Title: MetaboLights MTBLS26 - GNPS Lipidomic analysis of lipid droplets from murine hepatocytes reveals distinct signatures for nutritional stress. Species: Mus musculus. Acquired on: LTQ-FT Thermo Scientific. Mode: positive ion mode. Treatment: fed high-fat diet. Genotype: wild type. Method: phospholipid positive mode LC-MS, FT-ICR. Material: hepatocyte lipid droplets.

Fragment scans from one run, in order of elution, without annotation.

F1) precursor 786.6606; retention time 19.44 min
[[768.4744, 100] [464.3131, 81] [463.3291, 57] [624.4175, 41] [287.2123, 14] [488.3328, 13] [750.5266, 13] [487.3931, 11] [288.1848, 11] [623.4756, 10] [269.1807, 8] [769.4219, 7] [270.1713, 6] [465.3363, 6] [201.0834, 5] [550.4262, 5] [466.4595, 5] [337.2286, 4] [203.1685, 3] [338.2228, 3] [625.4761, 3] [285.1425, 2]]

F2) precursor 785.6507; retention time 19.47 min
[[463.2962, 100] [767.5267, 69] [623.4058, 34] [287.2029, 19] [487.3022, 17] [269.1927, 11] [749.4896, 9] [768.5460, 9] [464.3516, 6] [465.3444, 5] [201.1402, 5] [549.4666, 4] [337.2623, 4] [624.3573, 4] [203.1106, 3] [259.1627, 2] [437.3035, 2] [513.3358, 2] [461.2388, 2]]

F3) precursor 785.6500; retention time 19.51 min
[[463.2817, 100] [767.5128, 75] [623.3954, 36] [287.1832, 20] [487.2791, 18] [269.1844, 10] [749.5341, 10] [768.5276, 9] [464.3082, 8] [465.3086, 7] [201.1200, 7] [624.2720, 6] [337.2244, 4] [549.3766, 4] [203.1947, 4] [285.1610, 2] [513.3337, 2]]

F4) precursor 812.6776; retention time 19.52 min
[[794.5132, 100] [795.4804, 40] [490.3833, 37] [650.5059, 33] [489.3781, 27] [488.4121, 23] [465.3320, 17] [649.4246, 14] [464.4049, 14] [184.1234, 14] [767.4507, 12] [776.5115, 11] [627.5054, 11] [512.4067, 11] [463.4455, 10] [514.5111, 9] [313.3422, 9] [201.1998, 9] [513.2728, 9] [487.4079, 8] [466.1358, 8] [651.5349, 8] [491.5052, 7] [288.2378, 6] [202.1395, 6] [777.4924, 6] [529.4797, 6] [467.3435, 5] [557.4299, 5] [481.3988, 4] [518.5844, 4] [751.1899, 4] [314.3732, 4] [200.1204, 4] [623.1385, 4] [577.6051, 4]]

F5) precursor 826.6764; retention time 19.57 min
[[552.5777, 100] [572.4258, 64] [544.4742, 38] [551.4455, 32] [690.7366, 27] [365.0884, 24] [768.0878, 24] [442.4056, 19] [280.1364, 19] [773.7827, 15] [291.0587, 15] [534.5847, 15] [769.8634, 15] [783.5109, 15] [530.3135, 14] [767.5007, 14] [569.3117, 14] [317.3250, 13] [640.9091, 9] [746.1818, 7] [575.6364, 7] [377.2727, 6] [200.9091, 6] [577.5455, 6] [574.4545, 6] [418.3636, 6] [689.7273, 5]]

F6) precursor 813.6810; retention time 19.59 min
[[509.2412, 100] [669.4327, 96] [795.4760, 30] [485.3732, 20] [533.3121, 15] [491.4864, 15] [465.4257, 10] [487.4338, 9] [531.4442, 9] [490.4684, 7] [651.4048, 7] [777.6433, 6] [767.4575, 6] [463.3367, 6] [650.5663, 5] [489.4654, 5] [751.0944, 5] [647.3348, 5] [184.1872, 4] [351.2010, 4] [269.3309, 4] [464.0607, 4] [201.1852, 4] [777.0225, 4] [511.3999, 3] [628.6019, 3] [493.2981, 3] [313.3516, 3] [311.2843, 3] [327.2639, 3] [576.6632, 3] [514.3708, 3] [483.3787, 2] [295.0091, 2]]

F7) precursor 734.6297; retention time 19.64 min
[[573.4058, 100] [463.2832, 77] [717.4536, 47] [437.2855, 38] [699.4546, 8] [465.3115, 6]]

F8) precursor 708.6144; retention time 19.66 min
[[547.3947, 100] [437.2976, 99] [463.3051, 45] [411.2871, 41] [465.3384, 21] [691.3771, 21] [409.2592, 8] [435.2782, 6] [575.4238, 4] [263.1994, 4] [439.3006, 3] [663.3661, 2]]

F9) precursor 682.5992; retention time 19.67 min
[[521.3790, 100] [465.3179, 61] [383.2265, 39] [411.2664, 22] [437.2842, 22] [493.3561, 21] [665.3763, 17] [409.2765, 13] [439.2732, 13] [327.1630, 3] [355.2246, 2] [520.8647, 2] [549.3970, 2] [465.8322, 2]]

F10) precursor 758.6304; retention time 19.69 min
[[437.2614, 100] [741.4022, 52] [439.2678, 35] [597.3433, 33] [287.1574, 27] [487.2771, 26] [269.1998, 13] [285.1690, 10] [201.0784, 10] [485.2670, 8] [267.2898, 8] [723.5640, 5] [203.2213, 4] [311.2323, 4] [313.2512, 4] [259.1523, 3] [411.2320, 2] [465.2965, 2] [463.2533, 2]]

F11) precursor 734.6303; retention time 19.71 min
[[573.4018, 100] [463.2800, 77] [717.4260, 44] [437.2959, 39] [699.4706, 8] [465.3450, 7] [263.2101, 2] [201.1322, 2]]

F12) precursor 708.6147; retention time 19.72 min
[[547.3836, 100] [437.3125, 96] [463.2733, 47] [411.2650, 45] [465.3477, 25] [691.4246, 21] [409.2798, 7] [435.2437, 7] [575.3959, 5] [439.2841, 4] [263.1677, 4]]

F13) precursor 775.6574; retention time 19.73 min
[[533.3016, 100] [447.2484, 32] [631.6257, 29] [351.1756, 28] [631.0965, 20] [757.5569, 15] [620.8577, 7] [683.4972, 7] [487.0909, 3] [648.9091, 3]]

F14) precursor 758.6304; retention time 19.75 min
[[437.2514, 100] [439.3101, 56] [741.3895, 55] [597.3712, 34] [287.1849, 28] [487.2593, 25] [269.1873, 15] [285.1712, 15] [485.2758, 12] [201.0935, 12] [267.1799, 10] [723.5227, 5] [203.1776, 5] [313.3251, 5] [437.7539, 5] [311.2491, 4] [411.2916, 4] [259.2976, 3] [465.4177, 2] [199.1964, 2] [463.2625, 2]]

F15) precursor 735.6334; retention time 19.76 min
[[573.4413, 100] [463.2924, 88] [574.4432, 71] [437.3176, 46] [718.4776, 43] [464.3005, 43] [717.4738, 41] [438.3026, 21] [700.4970, 9] [465.3466, 8] [699.4969, 7] [466.4373, 4] [461.2957, 4] [201.1159, 3] [439.3476, 3] [263.1581, 3] [462.2753, 2]]

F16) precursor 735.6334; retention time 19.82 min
[[573.4293, 100] [463.3329, 83] [574.4257, 73] [718.3636, 54] [464.3273, 45] [437.2803, 42] [717.3759, 31] [438.2331, 22] [700.4664, 10] [465.3756, 8] [699.4780, 7] [461.3023, 5] [466.3685, 5] [439.3230, 5] [263.2316, 3] [201.1044, 3] [462.3728, 3] [435.2594, 2] [440.3263, 2]]

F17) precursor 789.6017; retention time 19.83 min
[[645.4360, 100] [533.3121, 97] [461.2949, 37] [351.1403, 28] [509.2834, 17] [439.2528, 13] [485.3159, 11] [623.4386, 11] [441.2940, 6] [771.5757, 6] [442.3038, 6] [511.2648, 6] [440.2899, 4] [644.9232, 4] [463.5055, 2] [443.3315, 2] [627.5910, 2]]

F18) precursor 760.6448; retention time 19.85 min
[[743.5146, 100] [599.4507, 52] [463.3138, 38] [725.4914, 9] [465.3157, 7] [461.3046, 5] [437.2692, 5] [439.2927, 4] [489.3550, 4] [742.4773, 4] [438.2412, 3] [440.3394, 3]]

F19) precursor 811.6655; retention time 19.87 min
[[465.3191, 100] [793.4921, 33] [311.1856, 19] [649.4153, 19] [511.2703, 16] [293.1849, 11] [466.3721, 10] [489.3377, 9] [794.5305, 6] [463.2713, 6] [339.2038, 4] [650.4223, 3] [227.1366, 3] [269.1797, 3] [201.1201, 3] [775.5430, 3] [265.1670, 3] [487.3017, 3] [512.3609, 2]]

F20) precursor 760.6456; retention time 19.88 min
[[743.4908, 100] [599.4235, 55] [463.2979, 41] [725.4985, 9] [465.4356, 6] [489.3550, 5] [461.2780, 4] [437.2712, 4] [439.3231, 3] [440.3041, 3] [438.3272, 3] [742.4543, 2]]

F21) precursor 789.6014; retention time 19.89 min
[[645.4084, 100] [533.2618, 97] [461.2953, 37] [351.1312, 37] [439.2886, 16] [623.4256, 15] [442.3243, 9] [441.2928, 9] [771.5092, 9] [509.2807, 8] [511.2737, 7] [485.3535, 5] [627.5124, 4] [440.2858, 3] [626.5399, 3] [313.2640, 3] [443.4692, 3] [312.2563, 2]]

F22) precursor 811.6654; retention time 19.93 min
[[465.3079, 100] [793.5078, 28] [311.1874, 19] [649.4507, 18] [511.3271, 13] [293.1910, 12] [466.3068, 9] [463.3022, 5] [794.5372, 4] [489.3339, 4] [339.2359, 3] [227.1001, 3] [265.1787, 2] [201.1716, 2] [775.5942, 2] [650.4628, 2]]

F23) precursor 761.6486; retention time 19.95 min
[[743.4930, 100] [599.4344, 61] [463.3298, 45] [744.4907, 43] [600.4504, 19] [465.3384, 12] [464.3482, 9] [725.4713, 9] [461.3275, 7] [489.3006, 6] [437.3221, 5] [726.5627, 4] [466.3584, 3] [261.2042, 3]]

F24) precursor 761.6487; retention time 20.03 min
[[743.5046, 100] [744.5052, 62] [599.4416, 57] [463.3112, 44] [600.4420, 31] [465.3536, 16] [464.3463, 15] [461.2986, 10] [725.5702, 10] [489.3410, 8] [437.3188, 6] [726.5942, 6] [466.4292, 5] [261.1686, 4] [439.3140, 3] [462.3497, 3] [490.3252, 3] [289.1658, 2] [317.2004, 2] [201.1221, 2]]

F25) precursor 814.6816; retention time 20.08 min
[[467.3119, 100] [468.3532, 85] [466.3853, 76] [796.5565, 60] [465.5006, 34] [652.5103, 19] [313.2480, 18] [651.5065, 17] [312.2968, 15] [197.2029, 12] [294.2147, 12] [314.1523, 11] [514.3630, 10] [311.2773, 10] [509.3148, 9] [513.4327, 7] [797.6701, 7] [650.4706, 6] [527.6651, 6] [284.2302, 6] [512.3687, 5] [340.2498, 5] [670.5476, 5] [557.6263, 4] [492.4439, 4] [485.4275, 4] [228.0778, 4] [558.2035, 4] [488.2862, 4] [350.2997, 3] [597.5670, 3] [368.4180, 3] [469.3676, 3] [578.3739, 3] [742.0986, 3] [369.2678, 3]]

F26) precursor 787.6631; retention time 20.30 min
[[465.2922, 100] [769.4739, 89] [625.4458, 49] [440.3516, 27] [287.2110, 26] [439.3510, 21] [487.3181, 18] [441.3385, 16] [513.3238, 13] [269.1696, 12] [313.1914, 9] [770.6379, 8] [751.5253, 7] [463.3124, 7] [489.3039, 6] [201.0985, 6] [312.1800, 5] [466.3371, 4] [339.2894, 4] [311.2305, 4] [294.2135, 4] [295.2129, 3] [512.3392, 3] [293.1984, 3] [624.4283, 3] [626.4537, 3] [203.1170, 2]]

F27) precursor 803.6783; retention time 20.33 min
[[533.2788, 100] [659.5002, 92] [351.3002, 33] [547.4789, 33] [475.3804, 29] [645.4360, 13] [499.4959, 11] [511.5326, 8] [532.2903, 8] [523.4086, 5] [783.8593, 5] [471.1393, 4] [786.5970, 4] [478.9091, 2] [457.7273, 2]]

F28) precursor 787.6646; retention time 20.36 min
[[465.3372, 100] [769.4650, 71] [625.4374, 35] [287.1976, 24] [487.3127, 19] [269.1862, 12] [439.3037, 11] [440.3164, 9] [513.3217, 9] [441.2959, 7] [770.4929, 7] [466.3617, 7] [313.1854, 6] [751.4932, 6] [463.3556, 5] [201.0897, 4] [626.4330, 4] [339.2688, 4] [203.1260, 4] [489.3039, 3] [295.2027, 2]]

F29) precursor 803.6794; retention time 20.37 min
[[659.5753, 100] [533.2271, 84] [351.1067, 80] [475.4684, 64] [645.4158, 41] [453.2765, 17] [499.4408, 15] [547.3381, 15] [523.4197, 13] [535.3727, 10] [533.7483, 10] [264.2724, 9] [477.5416, 9] [637.3764, 9] [437.5000, 5] [521.5038, 5] [237.0424, 4] [673.5455, 3] [539.1818, 2]]

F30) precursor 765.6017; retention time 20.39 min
[[509.2790, 100] [621.4003, 92] [461.2803, 35] [439.2851, 11] [327.1275, 9] [441.3839, 9] [442.3398, 9] [313.2123, 9] [747.3395, 8] [599.4189, 7] [440.3001, 6] [487.2426, 5] [443.3078, 4] [289.1989, 4] [603.4300, 3] [491.3310, 3] [288.2217, 2] [287.3017, 2] [201.0935, 2] [490.3078, 2] [465.4766, 2] [269.2512, 2]]
